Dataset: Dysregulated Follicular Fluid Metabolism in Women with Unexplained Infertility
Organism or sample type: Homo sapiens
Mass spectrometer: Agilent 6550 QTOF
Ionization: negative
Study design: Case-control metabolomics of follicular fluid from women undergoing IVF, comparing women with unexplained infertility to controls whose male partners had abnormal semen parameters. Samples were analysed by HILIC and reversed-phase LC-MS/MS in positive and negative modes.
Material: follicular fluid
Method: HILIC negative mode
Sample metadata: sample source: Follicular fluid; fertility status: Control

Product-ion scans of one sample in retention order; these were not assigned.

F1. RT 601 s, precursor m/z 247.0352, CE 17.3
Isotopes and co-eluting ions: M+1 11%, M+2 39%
104.045 497,
127.034 363,
137.995 718,
150.957 210,
160.035 539,
168.072 172,
175.027 999,
175.053 94,
189.789 319,
192.953 505,
203.828 281,
227.014 515,
227.042 128,
228.970 380

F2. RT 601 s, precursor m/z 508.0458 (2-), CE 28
118.025 58,
179.048 61,
200.037 55,
312.055 52,
406.080 61,
420.066 403,
420.569 194,
421.042 58,
421.079 74,
528.045 52,
548.085 63,
796.134 54,
813.148 54,
840.000 74,
840.133 999,
841.078 154,
841.140 517,
842.132 108

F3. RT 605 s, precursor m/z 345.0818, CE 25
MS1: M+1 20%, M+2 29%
115.044 144,
119.013 999,
121.025 426,
131.073 140,
144.110 106,
145.036 97,
181.048 244,
198.046 130,
237.033 277,
245.000 97,
248.957 133,
253.028 470,
257.093 118,
264.091 167,
272.020 97,
276.061 138,
303.133 106,
345.077 791

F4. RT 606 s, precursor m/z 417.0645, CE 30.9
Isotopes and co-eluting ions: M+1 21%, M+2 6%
107.033 207,
108.039 40,
118.999 29,
119.014 58,
162.836 28,
174.037 32,
194.053 33,
196.901 35,
200.992 37,
209.044 99,
268.072 38,
300.085 44,
329.047 87,
329.087 999,
330.089 118,
331.091 56,
363.138 45,
375.029 35

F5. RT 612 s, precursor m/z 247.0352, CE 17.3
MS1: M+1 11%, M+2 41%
111.008 483,
123.005 581,
175.021 781,
193.948 999,
209.966 192,
211.969 812,
229.867 376

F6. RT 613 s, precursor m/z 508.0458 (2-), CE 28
143.993 44,
330.064 50,
349.530 52,
376.131 52,
406.572 44,
420.065 184,
420.561 132,
421.068 70,
768.149 52,
811.137 59,
812.141 76,
839.079 42,
839.127 59,
840.137 999,
841.083 167,
841.138 473,
842.143 218,
843.134 43

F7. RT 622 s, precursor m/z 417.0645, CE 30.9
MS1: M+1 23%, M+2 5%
105.013 39,
106.023 37,
107.017 32,
107.034 80,
118.024 50,
119.010 74,
146.002 37,
194.056 37,
209.018 48,
209.037 36,
209.070 51,
224.945 42,
253.028 42,
300.085 88,
303.055 37,
329.084 999,
330.086 169,
334.018 32

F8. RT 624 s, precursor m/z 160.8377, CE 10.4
113.003 52,
118.023 334,
134.968 204,
143.882 313,
148.022 99,
160.835 999

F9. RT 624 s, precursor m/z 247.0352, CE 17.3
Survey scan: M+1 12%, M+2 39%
136.937 999,
146.942 358,
148.016 446,
154.927 420,
175.030 929,
177.035 781,
221.752 439

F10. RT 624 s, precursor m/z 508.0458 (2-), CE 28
118.026 71,
209.044 48,
309.545 55,
352.486 62,
392.038 51,
406.069 132,
407.070 75,
420.064 247,
420.570 229,
421.074 87,
428.556 61,
459.088 50,
796.156 49,
811.125 47,
839.137 68,
840.135 999,
841.141 471,
842.148 120

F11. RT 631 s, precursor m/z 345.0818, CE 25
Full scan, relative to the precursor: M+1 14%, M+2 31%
118.025 441,
119.012 999,
120.011 178,
121.013 205,
137.011 194,
205.115 143,
208.034 143,
225.041 213,
233.061 228,
237.022 231,
237.038 169,
245.088 222,
252.010 161,
253.032 453,
254.036 209,
308.974 164,
330.706 175,
345.081 985

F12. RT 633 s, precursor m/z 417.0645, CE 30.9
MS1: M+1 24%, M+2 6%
103.036 78,
107.034 389,
108.036 72,
118.025 45,
119.014 58,
120.009 52,
122.990 75,
193.050 51,
202.046 70,
209.043 109,
222.037 63,
273.061 43,
287.074 43,
300.084 119,
329.084 999,
330.087 397,
332.093 56,
372.068 49

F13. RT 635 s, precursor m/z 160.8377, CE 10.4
108.007 135,
116.983 152,
118.028 98,
119.014 97,
160.838 999

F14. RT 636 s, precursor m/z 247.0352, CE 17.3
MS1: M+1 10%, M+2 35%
119.014 626,
123.070 699,
126.055 879,
129.995 100,
176.017 347,
207.988 999,
210.966 261

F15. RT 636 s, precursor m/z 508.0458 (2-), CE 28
204.991 58,
221.039 56,
406.071 67,
419.563 156,
420.021 102,
420.069 212,
420.573 214,
421.068 148,
530.080 57,
796.128 60,
811.136 93,
812.144 69,
839.126 72,
839.999 53,
840.133 999,
841.142 582,
842.144 193,
843.138 111

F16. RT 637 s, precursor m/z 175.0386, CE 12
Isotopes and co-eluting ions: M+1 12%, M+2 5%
101.002 67,
109.004 142,
116.990 92,
118.995 63,
119.014 460,
129.027 59,
133.027 54,
133.991 94,
134.967 84,
136.933 83,
138.926 131,
144.985 82,
146.007 58,
154.937 161,
156.943 79,
157.024 117,
160.962 58,
175.037 999

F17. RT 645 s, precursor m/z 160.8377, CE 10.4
116.035 39,
160.838 999

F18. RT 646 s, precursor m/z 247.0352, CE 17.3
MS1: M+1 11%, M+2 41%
100.035 202,
120.042 320,
146.018 522,
157.043 475,
177.031 256,
192.954 289,
218.894 999,
221.028 353

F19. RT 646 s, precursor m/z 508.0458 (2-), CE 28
134.023 76,
167.510 98,
406.071 80,
406.555 64,
406.576 56,
419.533 69,
420.046 74,
420.069 293,
420.567 360,
421.052 77,
421.075 95,
796.141 70,
811.136 95,
812.124 63,
839.123 64,
840.137 999,
841.138 685,
842.136 147

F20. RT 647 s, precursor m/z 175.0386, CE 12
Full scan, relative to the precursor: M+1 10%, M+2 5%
101.004 133,
102.980 24,
109.008 35,
115.018 17,
116.999 16,
119.012 130,
134.973 104,
136.922 89,
138.901 44,
138.929 237,
143.013 98,
154.941 150,
156.937 92,
157.928 49,
158.020 25,
158.915 34,
158.934 15,
175.037 999

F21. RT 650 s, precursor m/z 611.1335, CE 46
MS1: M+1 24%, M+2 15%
101.069 100,
125.033 85,
128.030 995,
141.061 102,
143.042 999,
144.044 171,
145.058 84,
153.062 70,
160.000 100,
167.041 234,
167.075 72,
179.039 132,
181.057 80,
210.082 330,
242.071 67,
254.072 137,
272.084 122,
306.069 71

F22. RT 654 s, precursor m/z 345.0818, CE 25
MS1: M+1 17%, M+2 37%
101.005 180,
119.015 599,
121.024 314,
124.013 207,
143.009 206,
147.813 174,
149.868 293,
171.041 203,
184.930 280,
211.052 342,
227.952 224,
237.038 240,
245.087 310,
248.964 188,
253.031 538,
254.032 256,
282.954 221,
345.077 999

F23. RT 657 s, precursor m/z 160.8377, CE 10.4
117.957 101,
118.027 150,
160.836 999

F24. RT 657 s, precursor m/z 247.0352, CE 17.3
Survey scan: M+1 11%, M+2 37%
119.014 221,
136.917 376,
175.035 999,
176.850 279,
177.016 352,
184.881 98,
190.011 51,
194.958 165,
198.892 53,
199.053 78,
199.828 298,
210.967 245,
228.917 229

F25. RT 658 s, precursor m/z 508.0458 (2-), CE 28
118.026 74,
229.540 61,
280.044 83,
346.970 59,
347.049 52,
406.061 54,
420.068 443,
420.571 139,
421.025 54,
421.068 83,
484.068 53,
795.144 75,
811.133 65,
812.131 83,
840.135 999,
841.041 55,
841.136 612,
842.132 173

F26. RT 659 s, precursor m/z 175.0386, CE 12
101.004 273,
116.994 82,
118.972 71,
119.015 426,
130.957 77,
132.988 84,
133.013 159,
134.016 117,
134.971 147,
135.971 74,
136.921 140,
136.933 90,
138.929 241,
142.993 184,
144.889 105,
145.023 76,
154.943 128,
175.036 999

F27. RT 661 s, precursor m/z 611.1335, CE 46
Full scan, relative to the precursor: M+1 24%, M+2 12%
105.994 104,
128.032 593,
143.042 999,
145.057 55,
146.020 54,
146.041 60,
153.064 78,
160.002 236,
166.091 61,
167.041 95,
167.078 56,
169.058 56,
179.039 186,
181.056 61,
210.082 204,
254.061 61,
255.076 61,
272.078 65

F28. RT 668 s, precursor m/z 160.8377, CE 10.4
118.029 179,
119.033 50,
120.932 48,
143.013 47,
160.839 999

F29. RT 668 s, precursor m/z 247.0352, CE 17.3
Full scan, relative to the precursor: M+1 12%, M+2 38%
136.933 999,
144.014 324,
171.995 276,
175.040 141,
177.035 761,
187.041 324,
193.026 615,
193.956 353,
230.884 280

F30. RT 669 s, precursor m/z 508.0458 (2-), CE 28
118.025 91,
180.022 70,
405.558 118,
406.077 57,
420.004 71,
420.063 316,
420.567 326,
421.031 54,
421.071 63,
459.078 53,
528.072 74,
769.152 72,
811.105 71,
811.134 68,
812.138 180,
840.137 999,
841.140 693,
842.136 162

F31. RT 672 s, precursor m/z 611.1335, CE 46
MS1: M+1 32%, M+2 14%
127.046 49,
128.032 619,
141.063 97,
143.042 999,
144.046 68,
145.057 122,
146.039 92,
153.060 104,
160.005 191,
166.091 79,
177.027 85,
179.041 169,
181.056 66,
182.070 63,
197.052 66,
210.087 147,
272.081 94,
306.075 91

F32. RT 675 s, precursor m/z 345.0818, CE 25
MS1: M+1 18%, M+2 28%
108.994 301,
119.012 999,
134.984 217,
143.080 161,
196.033 173,
196.067 134,
209.044 187,
211.054 174,
214.904 139,
215.124 138,
224.029 198,
237.017 192,
248.963 203,
253.034 769,
253.986 225,
291.094 159,
331.154 226,
345.080 838

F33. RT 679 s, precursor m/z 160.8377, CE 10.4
110.006 49,
118.032 175,
160.836 999

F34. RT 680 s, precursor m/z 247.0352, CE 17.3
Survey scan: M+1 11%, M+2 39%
111.005 733,
119.011 999,
123.040 139,
140.039 697,
146.996 581,
192.959 335,
226.985 542

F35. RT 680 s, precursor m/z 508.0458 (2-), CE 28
134.021 51,
208.044 83,
355.074 59,
406.570 56,
420.041 85,
420.066 367,
420.503 63,
420.575 236,
421.074 118,
451.567 58,
459.087 57,
783.144 55,
812.137 55,
840.033 96,
840.134 999,
841.018 54,
841.137 499,
842.138 193

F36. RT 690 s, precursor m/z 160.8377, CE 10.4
118.017 77,
160.837 999

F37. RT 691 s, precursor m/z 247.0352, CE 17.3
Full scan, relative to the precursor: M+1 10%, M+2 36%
119.014 617,
159.053 402,
160.838 641,
175.027 828,
175.043 999,
214.950 490

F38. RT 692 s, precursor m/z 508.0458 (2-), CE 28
134.020 72,
355.067 101,
366.548 41,
419.557 76,
420.068 407,
420.568 122,
421.011 43,
421.072 115,
484.059 41,
796.147 58,
797.152 48,
811.129 73,
812.129 55,
840.005 114,
840.134 999,
841.036 60,
841.138 457,
842.136 174

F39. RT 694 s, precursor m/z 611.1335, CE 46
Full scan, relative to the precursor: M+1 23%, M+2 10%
112.020 64,
128.031 713,
129.035 76,
135.038 53,
143.041 999,
144.042 47,
145.057 61,
146.039 125,
153.061 74,
160.004 185,
179.039 239,
192.074 72,
210.084 206,
254.067 86,
260.082 58,
272.075 94,
288.055 95,
306.067 48

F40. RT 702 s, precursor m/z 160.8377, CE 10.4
118.025 618,
119.010 141,
120.936 175,
160.837 999

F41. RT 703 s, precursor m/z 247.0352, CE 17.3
115.092 999,
132.969 559,
175.040 666,
187.017 310,
188.832 482,
247.032 581

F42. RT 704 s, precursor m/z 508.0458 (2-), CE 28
208.034 53,
350.397 47,
393.657 62,
398.066 47,
406.072 77,
420.064 274,
420.566 72,
421.075 47,
427.083 43,
428.071 54,
797.153 60,
812.146 51,
813.137 55,
840.014 71,
840.135 999,
841.000 42,
841.140 509,
842.138 160

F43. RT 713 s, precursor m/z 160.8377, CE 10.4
118.028 78,
136.004 121,
143.856 41,
160.837 999

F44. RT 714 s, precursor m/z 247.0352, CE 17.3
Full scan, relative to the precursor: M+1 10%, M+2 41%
162.978 425,
166.859 249,
175.035 826,
187.112 618,
192.949 636,
226.967 999

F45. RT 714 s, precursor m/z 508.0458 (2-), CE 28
199.923 54,
249.033 79,
253.016 61,
405.566 65,
419.568 60,
420.066 243,
420.569 193,
421.071 87,
740.148 57,
796.142 110,
811.136 65,
812.131 65,
839.111 61,
839.989 70,
840.135 999,
840.987 54,
841.140 411,
842.137 150

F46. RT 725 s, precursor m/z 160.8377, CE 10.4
118.028 43,
119.029 133,
160.837 999

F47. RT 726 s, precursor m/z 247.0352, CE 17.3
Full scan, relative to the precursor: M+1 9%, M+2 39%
104.039 392,
114.999 298,
126.892 132,
136.925 667,
160.071 999,
175.039 301,
228.975 310

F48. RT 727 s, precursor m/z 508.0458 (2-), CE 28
118.026 137,
287.045 53,
383.581 50,
406.058 66,
419.575 60,
420.069 255,
420.570 206,
421.073 108,
796.148 58,
811.136 68,
812.138 79,
839.964 77,
840.136 999,
841.034 65,
841.136 483,
842.104 124,
842.136 131,
843.142 50

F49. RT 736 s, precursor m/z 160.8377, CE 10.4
118.028 499,
160.837 999

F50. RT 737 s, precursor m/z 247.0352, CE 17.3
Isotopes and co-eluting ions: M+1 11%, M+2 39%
127.858 92,
133.033 145,
134.043 585,
136.929 494,
154.940 157,
173.064 999,
175.034 448,
199.814 254,
210.946 400,
210.971 539

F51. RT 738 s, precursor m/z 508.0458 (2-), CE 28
119.014 45,
208.028 49,
406.063 44,
406.563 56,
406.582 51,
419.563 106,
420.067 337,
420.574 108,
421.061 89,
769.156 46,
786.129 40,
812.140 55,
839.969 58,
840.138 999,
840.971 47,
841.059 48,
841.139 426,
842.145 185

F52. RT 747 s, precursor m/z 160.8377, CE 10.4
160.837 999

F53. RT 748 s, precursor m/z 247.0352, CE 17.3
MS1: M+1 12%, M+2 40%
127.003 831,
147.029 486,
161.900 999,
168.853 171,
173.070 365,
175.038 962,
204.061 826,
210.943 297

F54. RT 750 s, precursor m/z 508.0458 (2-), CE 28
350.850 97,
360.649 119,
406.070 106,
411.061 59,
420.068 464,
420.559 125,
421.049 85,
421.068 69,
796.140 80,
811.128 78,
812.135 86,
840.000 66,
840.046 163,
840.134 999,
841.017 76,
841.137 714,
842.067 59,
842.130 315

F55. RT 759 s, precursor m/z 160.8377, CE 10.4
118.016 228,
160.838 999

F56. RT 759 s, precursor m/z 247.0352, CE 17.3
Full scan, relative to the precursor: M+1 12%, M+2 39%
108.014 742,
114.012 186,
135.008 140,
146.016 351,
154.943 999,
175.040 785,
191.975 929,
192.959 988,
193.059 374,
242.088 91

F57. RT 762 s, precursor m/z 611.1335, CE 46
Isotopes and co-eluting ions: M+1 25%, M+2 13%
101.059 67,
101.070 93,
126.042 63,
128.030 452,
141.061 80,
143.042 999,
146.044 87,
153.036 65,
153.062 129,
155.067 110,
160.001 166,
167.044 101,
167.079 84,
179.041 158,
210.084 224,
254.070 104,
272.066 61,
272.080 67

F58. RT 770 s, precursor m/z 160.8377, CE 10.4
116.983 98,
118.025 38,
120.925 119,
135.037 40,
160.837 999

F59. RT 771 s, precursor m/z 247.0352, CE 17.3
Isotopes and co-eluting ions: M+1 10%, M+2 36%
101.020 999,
118.994 144,
119.014 737,
166.059 443,
168.962 734,
192.963 355

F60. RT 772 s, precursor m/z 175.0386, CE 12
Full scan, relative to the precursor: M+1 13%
101.003 185,
103.008 116,
104.024 57,
116.994 85,
118.996 127,
119.013 244,
120.019 131,
130.961 89,
134.971 202,
134.988 85,
135.013 103,
138.929 98,
143.014 75,
145.029 113,
156.928 107,
159.890 83,
173.023 111,
175.037 999

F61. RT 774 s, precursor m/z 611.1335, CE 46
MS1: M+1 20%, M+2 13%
101.062 50,
102.054 54,
109.037 57,
128.031 690,
141.062 76,
143.042 999,
144.045 74,
146.033 79,
153.059 89,
160.001 208,
167.080 96,
179.040 131,
185.050 69,
210.064 76,
210.081 139,
272.084 105,
288.061 52,
306.069 94

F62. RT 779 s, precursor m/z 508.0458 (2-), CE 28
342.078 77,
373.639 68,
406.579 75,
420.065 333,
420.570 351,
421.060 97,
742.128 82,
767.140 72,
783.135 79,
796.148 73,
812.141 68,
839.123 99,
839.979 93,
840.068 173,
840.134 999,
841.139 473,
842.054 68,
842.145 91

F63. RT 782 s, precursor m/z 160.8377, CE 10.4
119.040 56,
160.835 999

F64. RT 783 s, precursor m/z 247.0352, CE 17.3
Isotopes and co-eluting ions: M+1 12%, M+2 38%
111.079 436,
138.900 999,
177.027 269,
192.949 325,
220.003 989

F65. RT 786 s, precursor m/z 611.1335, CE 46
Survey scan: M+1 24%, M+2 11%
128.031 557,
143.042 999,
146.041 136,
153.062 149,
160.002 227,
166.092 116,
167.043 154,
177.026 78,
179.042 268,
181.057 75,
185.046 57,
197.051 54,
210.045 62,
210.077 110,
254.071 168,
271.036 55,
272.081 145,
306.071 115

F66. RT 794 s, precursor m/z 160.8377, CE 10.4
118.017 276,
145.019 191,
145.885 360,
160.835 999

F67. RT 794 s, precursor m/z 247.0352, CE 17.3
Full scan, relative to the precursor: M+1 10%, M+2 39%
116.069 810,
141.025 203,
145.047 999,
210.961 366,
211.953 239

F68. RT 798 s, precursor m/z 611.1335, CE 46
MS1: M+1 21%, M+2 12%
101.066 101,
109.038 97,
116.013 99,
127.046 104,
128.031 650,
129.033 97,
135.046 106,
143.042 999,
144.045 85,
146.037 108,
159.997 274,
166.093 135,
167.044 161,
179.040 245,
181.058 117,
185.052 132,
254.073 97,
272.073 115

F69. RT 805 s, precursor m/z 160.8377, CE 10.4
119.028 83,
160.837 999

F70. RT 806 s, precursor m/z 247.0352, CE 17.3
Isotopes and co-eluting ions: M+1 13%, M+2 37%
119.010 999,
160.838 323,
175.033 291,
189.118 733,
193.893 86,
201.175 99,
201.947 150,
210.957 645,
229.208 207

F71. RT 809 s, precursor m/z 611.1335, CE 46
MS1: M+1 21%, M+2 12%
128.032 760,
129.034 233,
141.062 109,
143.013 73,
143.041 999,
144.045 162,
145.053 155,
146.039 85,
153.060 129,
160.004 170,
166.094 85,
167.077 182,
175.014 78,
177.030 102,
179.040 215,
210.082 289,
254.072 144,
306.070 102

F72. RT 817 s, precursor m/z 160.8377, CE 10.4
118.026 79,
125.860 84,
160.836 999

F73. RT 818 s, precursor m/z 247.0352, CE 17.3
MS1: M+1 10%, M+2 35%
128.009 564,
155.943 323,
156.935 707,
160.044 585,
162.836 241,
175.002 548,
175.040 999,
178.056 502,
182.211 237,
229.060 264

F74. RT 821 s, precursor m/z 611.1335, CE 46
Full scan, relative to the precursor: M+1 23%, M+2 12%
112.029 62,
128.030 558,
141.060 59,
143.042 999,
144.047 89,
145.058 103,
146.042 67,
153.062 146,
160.001 179,
166.094 49,
177.029 66,
179.041 139,
184.103 54,
185.045 46,
192.071 48,
210.084 203,
254.073 161,
272.083 170
